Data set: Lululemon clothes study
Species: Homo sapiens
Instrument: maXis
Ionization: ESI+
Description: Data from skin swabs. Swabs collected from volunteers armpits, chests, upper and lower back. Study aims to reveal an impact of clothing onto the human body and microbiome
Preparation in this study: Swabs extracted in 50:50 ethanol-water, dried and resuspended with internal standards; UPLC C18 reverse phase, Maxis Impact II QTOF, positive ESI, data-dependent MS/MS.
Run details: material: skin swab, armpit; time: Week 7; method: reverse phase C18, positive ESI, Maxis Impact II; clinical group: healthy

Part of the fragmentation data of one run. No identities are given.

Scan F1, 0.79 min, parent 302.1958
- 86.0958 (15)
- 87.1245 (10)
- 102.0904 (45)
- 106.0513 (13)
- 117.0764 (18)
- 122.0959 (10)
- 123.1191 (21)
- 124.1177 (21)
- 146.9744 (10)
- 157.0928 (10)
- 157.1297 (14)
- 167.0522 (12)
- 175.8706 (12)
- 177.0346 (14)
- 181.0851 (11)
- 184.0692 (22)
- 184.1719 (14)
- 186.0931 (14)
- 229.0950 (10)
- 237.0083 (14)
- 241.1456 (14)
- 265.0085 (17)
- 268.1691 (10)
- 273.0264 (20)
- 283.0083 (15)
- 284.1687 (13)
- 294.0319 (13)
- 302.1952 (100)

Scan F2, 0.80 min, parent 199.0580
- 140.9581 (11)
- 159.9431 (12)
- 163.0712 (14)
- 174.9739 (12)
- 175.1215 (17)
- 176.9817 (6)
- 181.0477 (12)
- 181.1066 (10)
- 181.9464 (12)
- 199.0566 (100)

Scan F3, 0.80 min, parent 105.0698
- 103.0529 (9)
- 105.0697 (100)

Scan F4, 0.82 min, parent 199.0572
- 106.1128 (3)
- 144.1082 (8)
- 156.1077 (12)
- 158.1397 (7)
- 176.0105 (17)
- 176.0449 (12)
- 199.0569 (100)

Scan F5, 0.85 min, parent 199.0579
- 153.0350 (12)
- 157.9668 (10)
- 173.1135 (9)
- 177.9577 (12)
- 177.9763 (7)
- 180.0840 (6)
- 181.0795 (4)
- 199.0563 (100)

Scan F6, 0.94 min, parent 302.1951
- 95.0482 (25)
- 102.0898 (24)
- 116.0726 (27)
- 129.1077 (32)
- 141.0643 (31)
- 156.0330 (19)
- 157.0811 (47)
- 159.1077 (17)
- 173.0506 (28)
- 186.0901 (21)
- 221.0535 (27)
- 223.0524 (14)
- 236.8425 (25)
- 243.0800 (22)
- 257.0771 (28)
- 262.1437 (20)
- 265.0277 (20)
- 282.0941 (20)
- 283.9334 (27)
- 290.8915 (17)
- 302.1956 (100)

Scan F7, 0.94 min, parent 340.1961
- 115.0830 (24)
- 121.0988 (29)
- 122.0958 (27)
- 128.0711 (25)
- 129.1039 (36)
- 130.1007 (14)
- 140.0821 (24)
- 155.1001 (28)
- 181.0741 (19)
- 197.1125 (17)
- 209.0851 (21)
- 211.0189 (18)
- 225.1093 (13)
- 226.1054 (23)
- 235.1324 (13)
- 255.0990 (28)
- 265.0536 (17)
- 272.1702 (57)
- 278.0149 (19)
- 280.1208 (17)
- 283.9602 (16)
- 284.8737 (20)
- 295.0158 (20)
- 304.1151 (20)
- 316.8914 (17)
- 325.0293 (17)
- 338.1114 (19)
- 340.1949 (100)

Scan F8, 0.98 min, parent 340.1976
- 91.0546 (21)
- 102.0555 (20)
- 155.0420 (22)
- 155.0828 (24)
- 174.1001 (12)
- 175.1186 (17)
- 183.0760 (15)
- 194.1239 (21)
- 222.1223 (18)
- 226.0215 (21)
- 226.1562 (15)
- 231.0309 (21)
- 249.1691 (21)
- 255.1465 (13)
- 255.1871 (16)
- 265.0406 (16)
- 272.1669 (29)
- 272.1869 (32)
- 273.1880 (23)
- 302.1388 (18)
- 310.8512 (28)
- 340.1993 (100)

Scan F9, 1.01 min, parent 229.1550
- 86.0979 (29)
- 115.0724 (22)
- 116.0679 (55)
- 125.9839 (20)
- 127.0725 (18)
- 153.0524 (27)
- 169.0370 (19)
- 206.0727 (21)
- 212.0879 (9)
- 226.1535 (13)
- 229.1560 (100)

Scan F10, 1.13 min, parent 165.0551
- 120.0789 (39)
- 123.0436 (100)
- 147.0495 (29)
- 148.9753 (25)
- 165.0569 (41)

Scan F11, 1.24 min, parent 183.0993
- 91.0565 (15)
- 113.9642 (10)
- 115.9756 (15)
- 118.9520 (15)
- 119.0497 (16)
- 123.0394 (11)
- 124.0488 (11)
- 124.1220 (10)
- 124.8285 (5)
- 126.0866 (14)
- 131.9700 (15)
- 137.0562 (22)
- 138.0905 (14)
- 141.9574 (14)
- 143.9910 (10)
- 156.1450 (9)
- 159.9723 (29)
- 164.0336 (15)
- 165.0545 (26)
- 183.0990 (100)

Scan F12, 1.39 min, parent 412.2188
- 128.1074 (17)
- 156.0581 (19)
- 156.0771 (22)
- 157.0798 (12)
- 171.0761 (20)
- 171.9942 (16)
- 176.0820 (16)
- 183.1068 (15)
- 229.1156 (29)
- 232.1709 (14)
- 235.0839 (13)
- 239.1409 (12)
- 242.9935 (13)
- 251.1287 (16)
- 254.1198 (12)
- 274.1374 (14)
- 284.1352 (14)
- 285.0759 (13)
- 301.0258 (15)
- 303.0816 (14)
- 316.0983 (14)
- 321.1460 (14)
- 353.0797 (13)
- 355.1409 (13)
- 358.7227 (12)
- 378.0154 (14)
- 394.1971 (23)
- 412.2173 (100)

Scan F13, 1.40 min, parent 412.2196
- 95.0600 (20)
- 110.0720 (29)
- 128.1051 (19)
- 129.1192 (24)
- 143.0822 (22)
- 150.0225 (22)
- 156.0783 (99)
- 158.0798 (19)
- 174.9871 (18)
- 175.0898 (18)
- 183.0982 (76)
- 184.0072 (23)
- 194.0161 (21)
- 198.0955 (20)
- 220.1150 (26)
- 221.1030 (35)
- 222.0546 (18)
- 229.1199 (28)
- 239.1366 (26)
- 252.0985 (19)
- 257.0776 (26)
- 259.0868 (24)
- 324.0863 (20)
- 372.9372 (27)
- 373.1064 (22)
- 394.2044 (46)
- 396.2263 (24)
- 412.2194 (100)

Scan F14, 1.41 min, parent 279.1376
- 116.0209 (17)
- 120.0787 (21)
- 136.0762 (24)
- 137.0746 (28)
- 143.1108 (23)
- 166.0870 (23)
- 168.0989 (28)
- 178.9902 (13)
- 179.0222 (19)
- 179.0473 (100)
- 181.0557 (24)
- 211.9895 (24)
- 218.1105 (18)
- 231.9949 (21)
- 235.0107 (11)
- 235.1042 (41)
- 245.0654 (23)
- 257.0329 (25)
- 263.1022 (27)

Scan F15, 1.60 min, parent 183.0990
- 98.0064 (19)
- 108.9625 (15)
- 133.9769 (27)
- 141.9612 (35)
- 142.9603 (24)
- 145.9546 (23)
- 156.1323 (19)
- 159.9685 (100)
- 165.0834 (16)
- 177.9798 (23)
- 178.9817 (10)
- 183.0990 (80)

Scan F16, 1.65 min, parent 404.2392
- 127.0860 (17)
- 129.1049 (32)
- 147.1145 (20)
- 159.1129 (13)
- 195.1123 (15)
- 211.1059 (18)
- 213.1304 (34)
- 218.9729 (22)
- 249.0971 (20)
- 252.1457 (26)
- 253.0572 (23)
- 253.1111 (14)
- 257.9626 (11)
- 277.1260 (14)
- 290.0569 (17)
- 348.1833 (12)
- 362.9061 (14)
- 364.0831 (17)
- 367.0569 (20)
- 372.1643 (23)
- 380.8741 (11)
- 384.0248 (17)
- 386.1975 (13)
- 386.2315 (34)
- 387.9726 (12)
- 392.9189 (14)
- 395.1683 (15)
- 404.2423 (100)

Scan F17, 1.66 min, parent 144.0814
- 84.9576 (20)
- 97.0644 (21)
- 99.0007 (15)
- 100.0118 (21)
- 116.9729 (23)
- 117.0160 (20)
- 120.9827 (13)
- 144.0786 (100)

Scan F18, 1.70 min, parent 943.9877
- 244.0777 (18)
- 266.0889 (11)
- 267.1294 (18)
- 286.0581 (14)
- 309.0071 (15)
- 338.3576 (16)
- 383.1079 (12)
- 472.2314 (16)
- 494.0952 (10)
- 560.3145 (6)
- 623.8735 (13)
- 629.1372 (9)
- 629.8667 (4)
- 641.4498 (9)
- 675.4654 (16)
- 680.9420 (6)
- 814.8828 (12)
- 862.4576 (16)
- 905.9014 (9)
- 943.9893 (100)

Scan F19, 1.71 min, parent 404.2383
- 111.0807 (15)
- 125.0645 (13)
- 130.0802 (13)
- 144.0795 (15)
- 147.1108 (15)
- 147.1313 (15)
- 183.1112 (15)
- 188.0704 (12)
- 195.1147 (18)
- 208.0670 (15)
- 209.0794 (14)
- 228.0471 (17)
- 235.1477 (17)
- 241.0970 (15)
- 249.1063 (14)
- 258.1436 (15)
- 276.1487 (17)
- 284.8167 (17)
- 300.1898 (16)
- 320.0402 (16)
- 345.2314 (13)
- 377.0746 (12)
- 386.2294 (49)
- 387.2458 (20)
- 397.1737 (15)
- 398.6953 (21)
- 402.2741 (14)
- 404.2433 (100)

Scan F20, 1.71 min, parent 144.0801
- 86.9553 (9)
- 92.0245 (24)
- 97.9927 (22)
- 104.0428 (15)
- 105.0365 (12)
- 116.0014 (12)
- 120.9827 (14)
- 125.0734 (12)
- 127.0523 (18)
- 127.0747 (23)
- 144.0822 (100)

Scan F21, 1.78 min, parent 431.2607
- 102.0436 (7)
- 111.0787 (13)
- 114.1068 (8)
- 128.1073 (11)
- 129.0694 (8)
- 171.0786 (10)
- 175.1145 (15)
- 176.1163 (8)
- 177.1247 (10)
- 182.0834 (10)
- 191.9853 (11)
- 195.0798 (8)
- 239.1310 (9)
- 269.1211 (12)
- 280.0312 (7)
- 295.0744 (8)
- 313.0852 (8)
- 315.0510 (8)
- 321.6779 (7)
- 331.9125 (9)
- 345.1948 (8)
- 353.8097 (9)
- 361.0421 (8)
- 363.0846 (10)
- 369.2542 (11)
- 413.2040 (8)
- 414.2491 (8)
- 431.2603 (100)

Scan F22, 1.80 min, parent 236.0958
- 83.0884 (18)
- 97.0487 (16)
- 97.0644 (19)
- 101.0622 (24)
- 113.0582 (22)
- 115.0740 (44)
- 122.0254 (14)
- 135.0048 (18)
- 137.0324 (20)
- 163.0277 (20)
- 166.0471 (26)
- 169.0838 (17)
- 171.0264 (23)
- 177.0768 (24)
- 182.0698 (23)
- 190.0963 (17)
- 191.0481 (25)
- 196.9533 (24)
- 216.9412 (15)
- 217.0615 (20)
- 218.0853 (23)
- 219.0676 (100)
- 220.0692 (56)
- 221.0494 (14)
- 221.0760 (14)
- 223.1209 (14)
- 226.0755 (22)
- 236.0959 (93)

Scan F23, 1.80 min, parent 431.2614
- 111.0828 (28)
- 113.0561 (22)
- 125.0757 (32)
- 157.1120 (28)
- 158.0974 (23)
- 171.0706 (24)
- 175.1184 (22)
- 194.1212 (23)
- 199.1505 (27)
- 211.1550 (36)
- 227.0618 (22)
- 233.0757 (28)
- 251.1094 (23)
- 251.9875 (25)
- 253.1046 (27)
- 257.1541 (22)
- 285.1697 (22)
- 294.1546 (22)
- 299.0970 (30)
- 327.1764 (31)
- 327.2016 (33)
- 329.0955 (26)
- 345.1982 (27)
- 357.1699 (30)
- 389.8929 (22)
- 411.1174 (29)
- 426.1399 (22)
- 431.2624 (100)

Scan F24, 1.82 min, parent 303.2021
- 116.0716 (6)
- 130.0986 (6)
- 143.1147 (7)
- 143.1486 (6)
- 147.1095 (7)
- 158.0795 (6)
- 171.1119 (7)
- 175.1201 (15)
- 184.0752 (7)
- 184.1906 (6)
- 185.0646 (6)
- 200.1099 (7)
- 201.0997 (12)
- 216.1147 (7)
- 217.1259 (9)
- 227.1487 (7)
- 231.0279 (9)
- 239.2144 (6)
- 242.1494 (6)
- 245.1024 (11)
- 259.0286 (9)
- 261.1740 (7)
- 266.0953 (7)
- 267.2075 (6)
- 268.1598 (7)
- 285.1906 (8)
- 286.1875 (8)
- 303.2032 (100)

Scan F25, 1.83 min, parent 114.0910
- 96.0819 (11)
- 114.0913 (100)

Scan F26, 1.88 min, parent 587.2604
- 181.0981 (9)
- 185.0211 (8)
- 201.0433 (9)
- 201.0687 (9)
- 203.0276 (11)
- 228.0889 (9)
- 231.1609 (8)
- 275.1597 (10)
- 277.1686 (9)
- 279.0850 (13)
- 294.2978 (9)
- 297.1486 (14)
- 308.1183 (8)
- 309.1749 (9)
- 312.1128 (10)
- 312.1761 (9)
- 313.1156 (100)
- 314.1220 (27)
- 314.2061 (8)
- 315.1179 (9)
- 327.1328 (10)
- 329.0987 (10)
- 329.1262 (13)
- 331.0742 (10)
- 334.1905 (11)
- 356.0863 (13)
- 373.1006 (10)
- 587.2565 (25)

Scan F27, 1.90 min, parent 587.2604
- 112.0883 (8)
- 166.0880 (9)
- 172.1532 (5)
- 183.0464 (7)
- 206.0809 (7)
- 251.0776 (5)
- 259.1118 (7)
- 269.0825 (7)
- 269.1054 (5)
- 286.0714 (7)
- 297.1454 (7)
- 298.1538 (7)
- 301.1115 (7)
- 310.1107 (6)
- 311.1637 (5)
- 312.1973 (6)
- 312.8733 (10)
- 313.1152 (100)
- 314.1252 (16)
- 316.1189 (6)
- 329.1182 (11)
- 355.0800 (7)
- 373.1133 (7)
- 415.1254 (9)
- 459.1626 (9)
- 478.1830 (7)
- 501.1895 (7)
- 587.2621 (12)

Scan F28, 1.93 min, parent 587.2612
- 116.0677 (13)
- 120.0141 (14)
- 183.0463 (17)
- 201.0743 (10)
- 203.0332 (10)
- 221.0402 (13)
- 221.1616 (10)
- 239.1156 (9)
- 269.0791 (12)
- 286.1117 (9)
- 296.0529 (8)
- 297.1401 (11)
- 309.1154 (10)
- 310.1176 (13)
- 311.1494 (9)
- 313.1154 (100)
- 313.3030 (12)
- 314.1193 (23)
- 314.2096 (9)
- 316.1541 (9)
- 316.1931 (12)
- 327.1327 (10)
- 332.1476 (11)
- 373.1098 (12)
- 415.1281 (10)
- 501.1760 (9)
- 545.2285 (12)
- 587.2573 (38)

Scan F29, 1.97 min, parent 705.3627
- 111.0820 (8)
- 129.0625 (7)
- 173.0511 (8)
- 183.0457 (11)
- 201.0578 (7)
- 219.0670 (6)
- 244.0690 (6)
- 251.0784 (8)
- 251.1068 (7)
- 257.1512 (63)
- 258.1530 (12)
- 268.1015 (14)
- 269.0779 (7)
- 275.1274 (6)
- 275.1614 (100)
- 276.1636 (15)
- 310.1034 (9)
- 329.1143 (14)
- 373.1064 (8)
- 374.1091 (6)
- 415.1160 (10)
- 432.2457 (33)
- 433.2443 (13)
- 501.1889 (28)
- 502.1883 (13)
- 587.2604 (97)
- 588.2624 (23)
- 589.2675 (15)

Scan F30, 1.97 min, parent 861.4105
- 183.0415 (11)
- 201.0586 (6)
- 243.0465 (5)
- 250.0822 (6)
- 251.0635 (9)
- 257.1513 (9)
- 268.0966 (11)
- 292.1163 (6)
- 310.1071 (13)
- 313.1153 (23)
- 315.1045 (6)
- 327.1360 (9)
- 329.1124 (16)
- 330.1173 (7)
- 331.0971 (6)
- 332.1053 (6)
- 359.2759 (7)
- 371.1222 (8)
- 373.1016 (21)
- 374.0962 (7)
- 415.1159 (27)
- 459.1000 (7)
- 459.1872 (9)
- 501.1898 (17)
- 502.1934 (6)
- 587.2606 (100)
- 588.2640 (21)
- 589.2667 (13)

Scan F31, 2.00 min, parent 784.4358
- 111.0807 (5)
- 122.0240 (3)
- 129.0663 (3)
- 130.0516 (2)
- 147.0763 (3)
- 211.1511 (3)
- 236.1305 (11)
- 237.1152 (2)
- 239.1402 (3)
- 240.1181 (3)
- 240.1446 (6)
- 257.1490 (52)
- 258.1541 (11)
- 274.3216 (2)
- 275.1596 (100)
- 276.1629 (12)
- 276.2049 (2)
- 276.2347 (2)
- 277.1634 (2)
- 278.1680 (2)
- 310.1740 (2)
- 459.1842 (2)
- 507.2043 (2)
- 510.2857 (6)
- 511.2554 (2)
- 511.2882 (2)
- 511.7623 (2)
- 512.2896 (2)

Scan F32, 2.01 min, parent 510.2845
- 101.0688 (2)
- 111.0800 (10)
- 122.0268 (6)
- 128.1053 (3)
- 129.0660 (7)
- 130.0495 (6)
- 147.0760 (9)
- 194.1192 (1)
- 236.1332 (10)
- 239.1400 (3)
- 240.1233 (4)
- 241.1267 (1)
- 257.1499 (70)
- 258.1519 (9)
- 275.1607 (100)
- 276.1631 (14)
- 277.1664 (2)
- 297.1442 (1)

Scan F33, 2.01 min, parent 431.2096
- 111.0789 (23)
- 112.0818 (7)
- 129.0658 (13)
- 130.0506 (19)
- 147.0759 (8)
- 173.0484 (8)
- 183.0445 (14)
- 201.0533 (26)
- 203.0327 (22)
- 219.0635 (10)
- 225.0572 (8)
- 240.1218 (18)
- 251.0665 (12)
- 251.1047 (7)
- 257.1494 (100)
- 258.1520 (13)
- 268.0945 (20)
- 269.1176 (9)
- 271.0999 (8)
- 275.1601 (47)
- 276.1596 (11)
- 277.1601 (8)
- 329.1119 (21)
- 330.1154 (7)
- 353.1122 (9)
- 373.1012 (10)
- 397.1649 (9)
- 415.1071 (7)

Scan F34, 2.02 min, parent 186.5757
- 83.0898 (40)
- 111.0616 (34)
- 111.0826 (61)
- 112.0713 (44)
- 115.1191 (37)
- 131.0220 (41)
- 134.0160 (41)
- 139.0443 (36)
- 141.0380 (36)
- 142.0250 (50)
- 143.0596 (54)
- 149.0528 (41)
- 156.0404 (59)
- 157.0549 (60)
- 160.0282 (39)
- 162.0195 (34)
- 166.0609 (100)
- 168.1164 (19)
- 169.0835 (43)
- 175.0695 (80)
- 176.0259 (54)
- 179.0509 (54)
- 182.0103 (30)
- 184.0795 (40)
- 185.0210 (69)

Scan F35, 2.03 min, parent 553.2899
- 101.0710 (4)
- 111.0806 (6)
- 116.0158 (5)
- 129.0637 (7)
- 130.0501 (6)
- 144.0108 (5)
- 147.0750 (10)
- 162.0214 (27)
- 164.0180 (4)
- 212.1263 (3)
- 240.1206 (5)
- 257.1113 (7)
- 257.1502 (40)
- 258.1559 (4)
- 259.1497 (4)
- 262.1105 (24)
- 263.1145 (6)
- 264.1093 (4)
- 275.1602 (100)
- 276.1645 (15)
- 279.1370 (60)
- 280.1375 (9)
- 281.1395 (6)
- 297.1413 (3)
- 298.0517 (4)
- 458.6637 (4)
- 537.1666 (4)
- 551.2521 (4)

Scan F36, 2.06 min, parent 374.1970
- 101.1062 (11)
- 134.0440 (11)
- 147.1048 (15)
- 149.0580 (12)
- 155.1091 (12)
- 157.0946 (11)
- 158.0520 (12)
- 172.1089 (12)
- 183.1107 (18)
- 186.1226 (11)
- 199.1506 (12)
- 201.0493 (21)
- 201.1243 (100)
- 204.1290 (26)
- 229.1199 (31)
- 230.1360 (11)
- 241.1126 (14)
- 243.1920 (11)
- 258.1577 (13)
- 279.1486 (11)
- 280.1143 (11)
- 285.1160 (13)
- 285.1496 (11)
- 313.1942 (12)
- 316.6895 (12)
- 358.1646 (11)
- 372.1488 (17)
- 374.1983 (21)

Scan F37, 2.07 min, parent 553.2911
- 111.0802 (13)
- 153.9975 (11)
- 162.0183 (18)
- 163.0246 (12)
- 195.0435 (11)
- 200.0678 (11)
- 220.1621 (12)
- 256.2892 (12)
- 257.1509 (54)
- 262.1102 (45)
- 275.1610 (100)
- 276.1609 (21)
- 279.1392 (67)
- 280.1390 (11)
- 281.1436 (17)
- 293.1127 (13)
- 345.1723 (11)
- 419.1636 (11)
- 461.6800 (11)
- 463.4875 (13)
- 485.5319 (18)
- 497.3944 (14)
- 510.2230 (11)
- 536.9559 (11)
- 538.1795 (12)
- 540.1864 (10)
- 541.6407 (17)
- 550.8237 (13)

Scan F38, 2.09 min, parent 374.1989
- 86.0939 (27)
- 110.0734 (56)
- 141.1069 (34)
- 159.1110 (61)
- 163.9826 (31)
- 183.1116 (56)
- 184.0960 (28)
- 187.1102 (25)
- 189.0876 (35)
- 201.1206 (100)
- 204.1281 (34)
- 215.1409 (30)
- 229.1197 (45)
- 232.9935 (25)
- 239.1281 (25)
- 241.0042 (26)
- 252.1391 (25)
- 276.1221 (66)
- 313.1129 (32)
- 315.8110 (33)
- 320.0436 (28)
- 327.2122 (27)
- 329.0772 (35)
- 355.2678 (35)
- 356.1993 (32)
- 358.1300 (25)
- 372.1872 (27)
- 374.1981 (71)

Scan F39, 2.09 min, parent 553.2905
- 111.0772 (14)
- 116.0733 (14)
- 130.0529 (14)
- 159.0838 (20)
- 162.0222 (43)
- 169.0423 (14)
- 204.0932 (17)
- 243.1141 (15)
- 257.1517 (45)
- 258.1543 (19)
- 262.0647 (14)
- 262.1100 (30)
- 263.1118 (16)
- 275.1589 (53)
- 276.1581 (44)
- 279.1393 (100)
- 280.1369 (15)
- 281.1323 (30)
- 303.0637 (17)
- 329.1676 (16)
- 330.1656 (15)
- 422.8490 (15)
- 438.6786 (18)
- 486.0099 (16)
- 502.4880 (15)
- 526.7187 (18)
- 545.6475 (19)
- 551.7865 (15)

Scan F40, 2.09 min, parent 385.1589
- 105.0344 (16)
- 120.0797 (15)
- 127.0724 (16)
- 130.0529 (15)
- 170.0874 (15)
- 173.0847 (15)
- 176.0896 (17)
- 182.0804 (22)
- 183.0841 (19)
- 183.1380 (18)
- 186.1308 (18)
- 197.0454 (17)
- 205.1016 (16)
- 221.0487 (18)
- 232.1280 (19)
- 235.0468 (15)
- 251.1156 (15)
- 254.1549 (16)
- 257.1474 (19)
- 280.1094 (18)
- 280.9980 (15)
- 304.0561 (19)
- 321.1311 (19)
- 334.0560 (27)
- 355.1927 (20)
- 361.0794 (25)
- 368.1447 (18)
- 385.1572 (100)

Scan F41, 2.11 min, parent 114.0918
- 113.0582 (15)
- 113.0920 (21)
- 114.0919 (100)
- 114.1407 (8)

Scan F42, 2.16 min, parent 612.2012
- 97.0094 (27)
- 101.0680 (32)
- 112.0735 (27)
- 130.0483 (27)
- 178.1648 (35)
- 179.0455 (35)
- 180.1023 (50)
- 205.0444 (29)
- 235.0171 (36)
- 240.1211 (42)
- 251.0996 (31)
- 252.0978 (28)
- 280.0439 (33)
- 291.0441 (43)
- 293.1542 (50)
- 297.1470 (32)
- 313.1218 (98)
- 315.1401 (58)
- 350.8932 (28)
- 396.1698 (28)
- 398.1303 (30)
- 415.2175 (28)
- 471.1670 (29)
- 531.7900 (32)
- 556.2532 (40)
- 581.6989 (37)
- 594.1964 (57)
- 612.1954 (100)

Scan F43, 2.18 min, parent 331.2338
- 111.0812 (10)
- 114.0599 (8)
- 117.0763 (7)
- 120.0827 (16)
- 130.0502 (12)
- 136.0783 (8)
- 142.0500 (9)
- 149.0580 (7)
- 158.0841 (7)
- 159.0741 (11)
- 183.0869 (7)
- 187.0730 (8)
- 188.0556 (8)
- 194.1157 (7)
- 201.0972 (8)
- 203.1506 (21)
- 205.0645 (7)
- 205.0818 (31)
- 226.1416 (22)
- 231.0886 (7)
- 245.1637 (8)
- 268.0710 (9)
- 270.1717 (8)
- 287.2383 (9)
- 315.1548 (45)
- 316.1538 (7)
- 329.1523 (10)
- 331.2367 (100)

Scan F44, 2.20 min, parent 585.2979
- 97.1012 (5)
- 115.0832 (2)
- 116.0165 (2)
- 144.0136 (3)
- 145.9862 (3)
- 162.0225 (13)
- 163.0304 (2)
- 179.0493 (64)
- 180.0495 (4)
- 181.0429 (7)
- 187.1350 (2)
- 237.1156 (2)
- 239.1223 (2)
- 265.0993 (2)
- 293.1537 (100)
- 294.1561 (18)
- 295.1536 (12)
- 296.1527 (3)
- 315.1355 (3)
- 321.0424 (2)
- 342.1152 (2)
- 375.6532 (3)
- 381.1696 (2)
- 573.2296 (2)
- 573.7685 (2)
- 575.2769 (2)
- 575.9267 (2)
- 583.5121 (2)

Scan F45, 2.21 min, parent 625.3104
- 111.0871 (9)
- 128.1090 (8)
- 130.0473 (10)
- 162.0191 (15)
- 179.0496 (100)
- 205.0824 (12)
- 231.1190 (8)
- 249.9874 (10)
- 256.0503 (8)
- 293.1534 (66)
- 294.1555 (26)
- 295.1273 (8)
- 295.1574 (9)
- 313.1380 (11)
- 315.1536 (52)
- 332.1411 (8)
- 333.1677 (43)
- 334.1220 (9)
- 334.1644 (12)
- 341.1919 (9)
- 349.1084 (10)
- 381.1658 (9)
- 396.1785 (10)
- 461.2140 (9)
- 512.1774 (10)
- 561.2442 (9)
- 623.3818 (9)
- 623.7946 (14)

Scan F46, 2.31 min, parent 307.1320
- 88.0198 (3)
- 111.0794 (10)
- 112.0842 (4)
- 116.0172 (13)
- 128.0825 (4)
- 129.0897 (4)
- 144.0119 (6)
- 149.0994 (3)
- 159.0903 (4)
- 161.0442 (4)
- 162.0222 (100)
- 162.0505 (4)
- 163.0258 (9)
- 164.0196 (7)
- 179.0484 (61)
- 180.0505 (6)
- 181.0461 (6)
- 204.1085 (5)
- 206.1070 (3)
- 213.0403 (4)
- 214.0893 (10)
- 216.0915 (5)
- 227.0679 (3)
- 273.0798 (4)
- 288.1437 (6)
- 289.1142 (4)
- 290.1067 (14)
- 307.1330 (80)

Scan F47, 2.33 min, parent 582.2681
- 111.0829 (5)
- 126.0509 (4)
- 162.0016 (5)
- 162.0235 (30)
- 162.0706 (4)
- 175.0686 (4)
- 179.0505 (23)
- 180.0521 (4)
- 181.0877 (4)
- 205.1090 (5)
- 214.0911 (8)
- 215.1003 (5)
- 272.1164 (5)
- 292.1107 (6)
- 304.1656 (17)
- 305.1707 (6)
- 307.1312 (100)
- 308.1335 (22)
- 309.1393 (26)
- 310.1277 (4)
- 311.1475 (4)
- 415.6647 (4)
- 442.1731 (5)
- 489.0093 (4)
- 519.0144 (4)
- 526.2166 (5)
- 541.2795 (4)
- 579.6747 (5)

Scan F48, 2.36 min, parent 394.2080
- 95.0578 (4)
- 101.0700 (4)
- 110.0712 (12)
- 111.0807 (15)
- 112.0841 (4)
- 128.1073 (13)
- 129.0622 (4)
- 154.0020 (4)
- 156.0761 (100)
- 157.0789 (5)
- 157.1167 (5)
- 177.0326 (6)
- 185.1671 (5)
- 211.1444 (9)
- 213.1563 (12)
- 218.0850 (7)
- 239.1378 (29)
- 240.1418 (7)
- 243.1014 (4)
- 243.1394 (9)
- 244.1351 (10)
- 250.0725 (5)
- 261.0956 (5)
- 266.1250 (9)
- 267.1089 (6)
- 317.0930 (5)
- 332.6557 (5)
- 394.2077 (76)

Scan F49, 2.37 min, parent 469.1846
- 170.0248 (23)
- 184.1228 (33)
- 189.1312 (26)
- 199.0546 (23)
- 213.1153 (23)
- 217.0875 (25)
- 219.1610 (24)
- 222.0775 (26)
- 245.1020 (24)
- 251.1311 (34)
- 263.0049 (24)
- 268.0541 (26)
- 268.1194 (24)
- 279.1313 (33)
- 295.0975 (23)
- 298.1259 (27)
- 309.1432 (23)
- 319.0580 (37)
- 355.0722 (37)
- 406.2533 (23)
- 434.1558 (24)
- 440.1349 (23)
- 455.2615 (25)
- 457.2395 (24)
- 464.8079 (33)
- 466.1687 (37)
- 467.1206 (26)
- 469.1823 (100)

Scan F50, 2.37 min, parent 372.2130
- 111.0796 (22)
- 115.0850 (37)
- 116.0741 (19)
- 129.0984 (20)
- 133.1046 (24)
- 135.1203 (20)
- 166.0134 (19)
- 181.0964 (14)
- 184.1714 (18)
- 188.0591 (14)
- 189.1148 (19)
- 198.0892 (30)
- 200.0589 (21)
- 203.0388 (15)
- 207.1513 (14)
- 230.0358 (14)
- 235.0892 (19)
- 243.1321 (27)
- 258.1635 (22)
- 285.0515 (15)
- 286.1587 (14)
- 298.1810 (20)
- 325.1006 (20)
- 336.1736 (15)
- 343.6710 (15)
- 359.8879 (16)
- 370.2041 (18)
- 372.2091 (100)

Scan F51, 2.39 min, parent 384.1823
- 102.0896 (10)
- 109.0997 (10)
- 131.0883 (10)
- 139.0515 (10)
- 141.0642 (10)
- 162.0906 (10)
- 187.0828 (10)
- 195.2129 (9)
- 197.1308 (19)
- 199.0912 (10)
- 199.1490 (29)
- 201.1221 (35)
- 213.1648 (9)
- 221.0194 (9)
- 223.1057 (10)
- 251.1793 (10)
- 252.1777 (15)
- 263.0114 (10)
- 268.2078 (15)
- 286.2162 (31)
- 299.0828 (10)
- 305.2359 (14)
- 345.2309 (11)
- 368.1864 (12)
- 376.1118 (9)
- 379.2389 (10)
- 381.8067 (11)
- 384.1847 (100)
